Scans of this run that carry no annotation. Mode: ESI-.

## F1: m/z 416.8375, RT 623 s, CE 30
strong (>30%): 59.014 317.885 340.868 362.852
medium (5-30%): 61.990 119.942 336.857 398.830

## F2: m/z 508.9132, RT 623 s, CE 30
strong (>30%): 61.991 405.875 405.908 405.949 490.880 490.911

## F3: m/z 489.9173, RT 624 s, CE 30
strong (>30%): 61.988 386.922 386.937
medium (5-30%): 127.981

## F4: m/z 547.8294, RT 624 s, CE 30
strong (>30%): 265.145 426.840 444.845 511.824 511.875 529.854
medium (5-30%): 61.990 119.942

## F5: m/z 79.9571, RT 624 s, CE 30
strong (>30%): 61.988

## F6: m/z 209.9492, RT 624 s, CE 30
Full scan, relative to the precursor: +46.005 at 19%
strong (>30%): 61.989 78.957 114.937 164.897
medium (5-30%): 139.041
weak (<5%): 79.956

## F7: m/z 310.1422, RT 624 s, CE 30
strong (>30%): 135.992 195.108
medium (5-30%): 42.004

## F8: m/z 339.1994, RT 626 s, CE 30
strong (>30%): 61.989 276.874 339.200
medium (5-30%): 59.014 183.011 260.913 265.153 320.886 320.916
weak (<5%): 42.998 84.042 119.015 126.054 157.089 158.079 219.067 274.879 276.852 280.901 302.883

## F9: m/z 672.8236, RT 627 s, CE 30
strong (>30%): 569.847 569.863 636.793 654.800
medium (5-30%): 146.966 440.803 466.858 466.868 484.800 551.841 551.868 553.838 569.886 618.907 636.890 636.932
weak (<5%): 265.148 484.911 507.826 654.851

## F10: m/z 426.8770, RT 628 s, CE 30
strong (>30%): 59.015 146.964 346.850 364.852 390.891
medium (5-30%): 43.002 60.993 61.989 256.959 276.882 364.902 406.948 408.915 408.942

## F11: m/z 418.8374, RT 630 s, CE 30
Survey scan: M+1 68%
strong (>30%): 59.015 61.989 96.966 265.149 294.901 303.821 319.885 339.097 340.870 364.870 400.853
medium (5-30%): 119.943 121.942 146.967 179.071 219.069 232.921 248.968 275.871 280.148 280.902 302.884 312.881 318.887 338.838 360.936 382.919 400.816

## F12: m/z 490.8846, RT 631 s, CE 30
strong (>30%): 59.015 60.994 302.914 387.902 405.934
medium (5-30%): 61.986 119.948 146.967 265.146 319.882 320.853 340.866 343.890 384.853 387.943 388.885 396.857 405.901 472.923
weak (<5%): 340.960

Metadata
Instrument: ABI Sciex 6600 TripleTOF
Sample: run type: pooled QC; method: HILIC, negative mode; material: Holobiont; sample source: holobiont; chromatography: HILIC; ACQUITY UPLC BEH Amide (100 x 2.1mm,1.7um)
Project: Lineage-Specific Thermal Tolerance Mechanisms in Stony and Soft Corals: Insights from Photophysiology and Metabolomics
